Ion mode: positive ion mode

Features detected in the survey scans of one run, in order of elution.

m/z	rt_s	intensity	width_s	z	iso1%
648.607	1014	1.2e2	3	-	-
523.472	1014	1.2e2	8	-	-
650.614	1014	1.1e2	8	-	-
645.548	1014	1.0e2	8	-	-
676.617	1014	9.9e1	4	-	-
455.383	1014	9.7e1	5	-	-
619.562	1014	9.3e1	7	-	-
595.574	1014	8.9e1	10	-	-
467.405	1014	8.9e1	4	-	-
499.389	1014	8.7e1	10	-	-
699.569	1014	8.1e1	13	-	-
556.563	1014	4.7e1	3	-	-
514.408	1014	4.3e1	5	-	-
589.517	1014	1.2e2	12	-	-
535.476	1014	1.2e2	6	-	-
521.456	1014	1.1e2	8	-	-
598.481	1014	9.3e1	5	-	-
447.350	1014	8.6e1	9	-	-
555.437	1014	8.0e1	7	-	-
453.401	1014	7.3e1	5	-	-
596.470	1014	7.3e1	5	-	-
474.382	1014	6.1e1	7	-	-
704.675	1014	5.9e1	5	-	-
402.285	1014	5.8e1	12	-	-
702.662	1014	5.4e1	7	-	-
542.420	1015	1.3e2	12	-	-
487.362	1015	9.7e1	15	-	-
504.431	1015	9.2e1	8	-	-
461.365	1015	8.9e1	18	-	-
495.439	1015	8.8e1	6	-	-
313.226	1015	6.3e1	2	-	-
417.294	1015	6.1e1	6	-	-
369.312	1015	4.6e1	6	-	-
609.576	1015	1.0e2	4	-	-
527.415	1015	1.0e2	5	-	-
477.397	1015	9.5e1	8	-	-
473.351	1015	9.0e1	5	-	-
367.299	1015	5.8e1	3	-	-
448.368	1015	5.4e1	4	-	-
546.478	1016	1.2e2	4	-	-
488.379	1016	6.2e1	5	-	-
547.470	1016	9.1e1	3	-	-
696.605	1016	8.9e1	6	-	-
694.638	1016	6.8e1	5	-	-
569.559	1016	6.6e1	3	-	-
712.622	1016	5.3e1	3	-	-
837.520	1017	8.8e1	4	-	-
380.313	1017	8.7e1	15	-	-
606.344	1017	4.1e1	3	-	-
811.499	1017	1.1e2	3	-	-
558.464	1017	1.0e2	6	-	-
822.492	1017	9.2e1	4	1	61
674.398	1017	8.8e1	4	-	-
714.426	1017	8.0e1	4	-	-
693.411	1017	7.8e1	3	-	-
425.360	1017	7.5e1	8	-	-
777.420	1017	6.9e1	4	-	-
1485.906	1017	6.6e1	3	-	-
307.221	1017	5.3e1	3	-	-
433.337	1017	5.1e1	27	-	-
1466.855	1017	3.9e1	3	-	-
826.511	1018	1.3e2	3	-	-
725.360	1018	1.2e2	4	1	50
557.434	1018	1.1e2	9	-	-
729.459	1018	1.1e2	4	-	-
734.398	1018	1.1e2	4	-	-
655.546	1018	9.3e1	9	-	-
754.448	1018	9.0e1	4	-	-
539.423	1018	7.2e1	4	-	-
623.361	1018	7.0e1	3	-	-
719.361	1018	6.3e1	4	-	-
697.358	1018	6.2e1	5	-	-
705.653	1018	5.7e1	6	-	-
474.384	1018	5.5e1	2	-	-
679.345	1018	4.9e1	3	-	-
103.957	1018	4.1e1	5	-	-
1532.903	1018	4.0e1	3	-	-
674.633	1018	9.0e1	3	-	-
690.640	1018	8.5e1	6	1	61
490.415	1018	8.0e1	4	-	-
605.354	1018	7.5e1	3	-	-
480.418	1019	1.3e2	4	-	-
512.498	1019	8.8e1	6	-	-
500.392	1019	5.6e1	4	-	-
484.477	1019	4.7e1	10	-	-
952.558	1019	1.2e2	5	-	-
647.573	1019	8.9e1	3	-	-
711.576	1019	6.1e1	5	-	-
367.304	1019	4.8e1	4	-	-
703.185	1020	1.2e2	4	-	-
492.426	1020	9.6e1	4	-	-
704.190	1020	8.7e1	3	-	-
437.358	1020	6.9e1	6	-	-
716.667	1020	6.0e1	4	-	-
761.199	1020	5.2e1	7	-	-
653.558	1021	1.0e2	4	-	-
623.614	1021	7.6e1	3	-	-
193.157	1021	6.1e1	4	-	-
211.167	1021	5.8e1	4	-	-
422.355	1021	5.5e1	10	-	-
600.528	1021	1.1e2	5	-	-
659.503	1021	1.1e2	5	-	-
226.178	1021	1.0e2	3	-	-
595.466	1021	9.0e1	11	-	-
515.402	1021	8.5e1	4	-	-
406.318	1021	8.0e1	5	-	-
617.456	1021	7.3e1	5	-	-
175.144	1021	5.8e1	3	-	-
680.677	1021	5.6e1	4	-	-
368.302	1021	4.9e1	7	-	-
251.179	1021	4.7e1	4	-	-
684.568	1022	1.2e2	4	-	-
553.528	1022	1.0e2	3	-	-
533.463	1022	9.4e1	9	-	-
466.413	1022	9.3e1	3	-	-
697.579	1022	9.0e1	8	-	-
464.398	1022	8.7e1	8	-	-
692.658	1022	8.1e1	6	-	-
384.342	1022	7.9e1	6	-	-
652.651	1022	7.5e1	7	-	-
740.632	1022	7.1e1	5	-	-
742.590	1022	6.7e1	6	-	-
352.313	1022	6.6e1	2	-	-
717.557	1022	6.6e1	5	-	-
975.500	1022	6.4e1	5	-	-
640.545	1022	1.3e2	13	-	-
558.471	1022	1.3e2	8	-	-
537.489	1022	1.2e2	8	-	-
598.500	1022	1.2e2	5	-	-
557.444	1022	1.2e2	10	-	-
543.426	1022	1.1e2	14	-	-
509.456	1022	9.9e1	11	-	-
545.452	1022	9.8e1	9	-	-
447.349	1022	9.6e1	8	-	-
541.435	1022	9.3e1	4	-	-
489.400	1022	8.7e1	6	-	-
425.364	1022	8.6e1	28	-	-
250.173	1022	6.5e1	4	-	-
435.357	1022	5.9e1	9	-	-
555.550	1022	5.6e1	9	-	-
745.560	1022	5.1e1	3	-	-
700.538	1023	1.2e2	5	-	-
633.570	1023	1.2e2	5	-	-
393.308	1023	1.1e2	12	-	-
521.462	1023	1.1e2	10	-	-
933.484	1023	1.0e2	5	-	-
703.516	1023	9.6e1	6	-	-
760.197	1023	9.5e1	11	-	-
888.497	1023	8.9e1	7	-	-
498.485	1023	7.8e1	7	-	-
1024.617	1023	6.4e1	7	-	-
898.732	1023	5.6e1	6	-	-
709.568	1023	5.4e1	4	-	-
433.351	1023	5.3e1	3	-	-
527.521	1023	4.8e1	6	-	-
928.527	1023	1.3e2	10	1	58
968.600	1023	9.9e1	4	-	-
658.592	1023	9.9e1	8	-	-
581.564	1023	9.8e1	4	-	-
501.388	1023	9.3e1	5	-	-
102.087	1023	8.1e1	17	-	-
698.587	1024	1.3e2	10	-	-
518.447	1024	1.2e2	13	-	-
609.581	1024	1.0e2	5	-	-
459.338	1024	9.9e1	22	-	-
464.404	1024	9.7e1	3	-	-
610.168	1024	9.2e1	4	1	62
477.400	1024	8.8e1	5	-	-
511.473	1024	8.0e1	6	-	-
555.443	1024	7.9e1	5	-	-
704.537	1024	7.5e1	5	-	-
716.677	1024	6.1e1	2	-	-
472.356	1024	5.0e1	4	-	-
551.514	1024	1.3e2	3	-	-
712.597	1024	1.0e2	6	-	-
701.553	1024	9.6e1	6	-	-
669.540	1024	8.0e1	3	-	-
596.467	1024	6.8e1	4	-	-
448.374	1024	6.5e1	8	-	-
511.379	1024	5.5e1	8	-	-
853.424	1024	5.3e1	5	-	-
503.397	1025	1.3e2	7	-	-
657.536	1025	1.2e2	26	-	-
629.517	1025	1.2e2	7	-	-
624.610	1025	1.1e2	4	-	-
491.409	1025	1.0e2	7	-	-
599.494	1025	9.6e1	4	-	-
744.554	1025	8.7e1	11	-	-
540.421	1025	8.0e1	15	-	-
435.354	1025	8.0e1	24	-	-
727.595	1025	7.7e1	7	-	-
661.484	1025	7.6e1	8	-	-
702.657	1025	6.8e1	5	-	-
788.579	1025	6.8e1	6	1	76
704.675	1025	6.4e1	8	-	-
998.599	1025	5.8e1	6	-	-
718.685	1025	5.7e1	5	-	-
487.366	1025	1.3e2	8	-	-
532.462	1025	1.3e2	13	-	-
759.194	1025	1.1e2	18	-	-
